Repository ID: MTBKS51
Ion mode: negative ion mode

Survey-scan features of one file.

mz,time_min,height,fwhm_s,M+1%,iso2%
810.193,3.84,6.8e1,3,-,-
401.111,3.84,5.9e1,4,-,-
1763.481,3.84,5.6e1,2,-,-
1763.996,3.84,5.4e1,2,-,-
1184.306,3.84,5.1e1,2,-,-
1222.271,3.84,5.0e1,2,-,-
448.103,3.84,4.7e1,2,-,-
417.102,3.84,4.7e1,3,-,-
805.188,3.84,4.6e1,5,-,-
1017.697,3.84,2.9e1,3,-,-
897.090,3.84,2.2e1,3,-,-
733.250,3.84,1.8e1,4,-,-
914.118,3.84,1.6e1,4,-,-
795.189,3.85,9.7e1,4,-,-
191.028,3.85,8.0e1,4,-,-
1215.275,3.85,7.9e1,3,-,-
501.082,3.85,7.9e1,5,-,-
473.092,3.85,7.3e1,5,-,-
237.075,3.85,7.1e1,3,-,-
879.149,3.85,6.7e1,3,-,-
518.981,3.85,5.1e1,2,-,-
827.164,3.85,4.4e1,2,-,-
883.161,3.85,4.4e1,5,-,-
524.986,3.85,4.3e1,3,-,-
371.097,3.85,3.8e1,3,-,-
785.179,3.85,3.5e1,4,-,-
991.226,3.85,3.4e1,4,-,-
860.124,3.86,9.4e1,4,-,-
173.080,3.86,6.5e1,3,-,-
581.182,3.87,1.1e2,2,-,-
521.175,3.87,8.4e1,2,-,-
716.104,3.87,8.0e1,2,-,-
509.981,3.87,6.5e1,5,-,-
369.076,3.87,3.0e1,3,-,-
755.226,3.88,5.6e1,4,-,-
916.099,3.89,1.1e2,3,-,-
549.078,3.90,1.0e2,2,-,-
547.996,3.90,4.1e1,5,-,-
423.063,3.90,3.2e1,3,-,-
627.941,3.91,7.3e1,4,-,-
639.121,3.91,7.1e1,3,-,-
857.164,3.91,6.4e1,4,-,-
791.063,3.91,5.7e1,3,-,-
1006.062,3.91,5.2e1,4,-,-
896.193,3.91,3.8e1,3,-,-
892.173,3.91,3.4e1,5,-,-
723.164,3.91,3.4e1,3,-,-
671.102,3.91,3.3e1,5,-,-
630.956,3.91,2.7e1,3,-,-
547.025,3.91,2.5e1,4,-,-
987.122,3.92,1.1e2,3,46,-
1011.048,3.92,9.0e1,3,62,-
525.051,3.92,8.7e1,3,-,-
290.985,3.92,7.9e1,3,-,-
1271.267,3.92,7.9e1,3,-,-
495.059,3.92,7.8e1,4,-,-
652.128,3.92,7.2e1,4,-,-
713.103,3.92,6.9e1,3,-,-
995.085,3.92,5.3e1,4,-,-
889.158,3.92,4.9e1,3,-,-
907.163,3.92,4.1e1,4,-,-
1433.173,3.92,4.1e1,3,-,-
387.034,3.92,3.8e1,4,-,-
674.096,3.92,3.2e1,3,-,-
332.013,3.92,2.1e1,4,-,-
1217.293,3.92,1.9e1,6,-,-
306.083,3.92,1.4e1,4,-,-
475.049,3.92,1.0e2,3,-,-
511.055,3.92,9.6e1,4,-,-
494.071,3.92,9.5e1,3,-,-
918.178,3.92,7.0e1,3,64,-
884.157,3.92,5.0e1,3,53,-
247.841,3.92,3.4e1,3,-,-
152.896,3.92,2.9e1,4,-,-
859.152,3.92,2.2e1,4,-,-
115.920,3.92,1.9e1,6,-,-
172.831,3.92,1.6e1,9,-,-
661.121,3.93,6.4e1,5,-,-
547.985,3.93,5.4e1,3,-,-
677.106,3.93,3.3e1,4,-,-
770.222,3.93,2.2e1,3,-,-
170.837,3.93,1.9e1,3,-,-
674.585,3.94,2.0e1,4,-,-
341.101,3.96,1.0e2,3,-,-
535.996,3.97,7.7e1,4,-,-
447.044,3.97,7.0e1,6,-,-
536.996,3.97,6.9e1,2,-,-
990.194,3.97,6.7e1,3,-,-
890.155,3.97,4.2e1,5,-,-
208.037,3.97,3.5e1,5,-,-
867.189,3.97,3.0e1,7,-,-
483.073,3.97,8.9e1,4,-,-
474.001,3.97,8.4e1,3,-,-
455.079,3.97,6.1e1,3,-,-
179.067,3.97,5.4e1,3,-,-
565.169,3.97,2.9e1,5,-,-
1195.241,3.98,1.1e2,3,52,-
793.198,3.98,1.1e2,4,-,-
523.187,3.98,1.0e2,4,21,-
607.162,3.98,9.6e1,4,-,-
295.081,3.98,8.4e1,4,-,-
795.185,3.98,8.0e1,3,-,-
439.031,3.98,8.0e1,6,-,-
1159.325,3.98,5.3e1,4,-,-
1160.299,3.98,4.8e1,2,-,-
785.196,3.98,4.5e1,6,-,-
163.038,3.98,1.7e1,3,-,-
791.177,3.99,1.0e2,4,29,-
191.031,3.99,7.6e1,4,-,-
1121.283,3.99,6.9e1,3,-,-
1077.334,3.99,5.0e1,4,-,-
367.100,3.99,4.2e1,3,-,-
565.157,3.99,3.0e1,7,-,-
121.027,3.99,2.6e1,2,-,-
693.149,3.99,2.5e1,3,-,-
165.054,3.99,2.4e1,4,-,-
840.141,3.99,2.0e1,4,-,-
134.864,3.99,1.7e1,4,-,-
170.834,3.99,1.7e1,4,-,-
779.202,4.00,9.4e1,3,-,-
683.237,4.00,7.5e1,3,-,-
306.080,4.00,3.0e1,3,-,-
782.221,4.00,1.8e1,5,-,-
667.179,4.01,1.1e2,3,-,-
734.145,4.01,7.2e1,5,-,-
718.222,4.01,5.8e1,3,-,-
837.358,4.01,5.0e1,2,-,-
1126.281,4.01,2.6e1,5,-,-
113.024,4.01,1.8e1,4,-,-
432.197,4.02,1.1e2,6,-,-
421.161,4.02,9.7e1,2,27,-
161.044,4.02,5.2e1,5,-,-
486.114,4.03,9.5e1,4,-,-
814.317,4.03,4.8e1,4,-,-
447.056,4.03,4.1e1,3,-,-
508.087,4.03,2.7e1,3,-,-
101.023,4.03,1.7e1,7,-,-
372.044,4.03,6.7e1,16,-,-
390.120,4.03,5.9e1,4,-,-
795.289,4.03,3.9e1,2,-,-
512.050,4.03,3.6e1,5,-,-
195.064,4.04,9.6e1,3,-,-
207.027,4.04,7.7e1,5,-,-
879.323,4.04,5.8e1,4,46,-
339.110,4.04,4.9e1,4,-,-
1007.360,4.04,4.6e1,3,-,-
763.163,4.04,1.9e1,3,-,-
1045.246,4.04,1.4e1,3,-,-
371.092,4.05,1.1e2,4,-,-
468.999,4.05,8.5e1,3,-,-
179.052,4.07,5.2e1,4,-,-
381.082,4.07,2.0e1,5,-,-
873.164,4.08,2.2e1,4,-,-
478.069,4.08,6.2e1,4,-,-
433.200,4.09,8.0e1,4,-,-
747.246,4.10,6.2e1,5,-,-
727.229,4.10,2.1e1,4,-,-
535.180,4.12,6.3e1,4,-,-
784.132,4.12,2.9e1,3,-,-
586.201,4.12,2.1e1,5,-,-
585.189,4.13,2.4e1,6,-,-
742.227,4.13,2.3e1,5,-,-
267.088,4.14,4.7e1,4,-,-
325.087,4.14,4.1e1,5,-,-
683.249,4.14,2.6e1,5,-,-
341.105,4.14,1.9e1,5,-,-
739.214,4.14,1.7e1,3,-,-
265.074,4.14,3.7e1,5,-,-
295.077,4.14,2.9e1,3,-,-
825.242,4.15,9.7e1,3,-,-
567.135,4.15,4.2e1,4,-,-
265.067,4.15,2.8e1,5,-,-
1360.340,4.15,1.7e1,5,-,-
137.017,4.16,9.8e1,3,-,-
223.063,4.16,4.4e1,6,-,-
1297.340,4.16,1.6e1,3,-,-
207.030,4.17,9.0e1,4,-,-
467.995,4.17,5.8e1,2,-,-
826.258,4.17,3.6e1,4,-,-
362.980,4.17,1.6e1,3,-,-
975.358,4.18,2.1e1,5,-,-
434.060,4.19,1.8e1,3,-,-
535.190,4.19,4.7e1,3,-,-
447.053,4.19,4.6e1,3,-,-
371.107,4.19,4.0e1,3,-,-
289.153,4.19,2.3e1,3,-,-
493.106,4.19,1.7e1,6,-,-
534.171,4.20,7.8e1,4,-,-
769.208,4.20,7.7e1,4,-,-
163.040,4.20,2.0e1,3,-,-
551.171,4.21,1.0e2,9,37,-
351.152,4.21,7.0e1,3,-,-
612.136,4.21,1.6e1,3,-,-
813.309,4.23,2.6e1,6,-,-
605.100,4.25,1.6e1,5,-,-
646.060,4.25,4.6e1,4,-,-
662.197,4.25,3.1e1,3,-,-
183.018,4.25,1.8e1,7,-,-
170.830,4.25,1.5e1,3,-,-
692.071,4.26,7.7e1,3,-,-
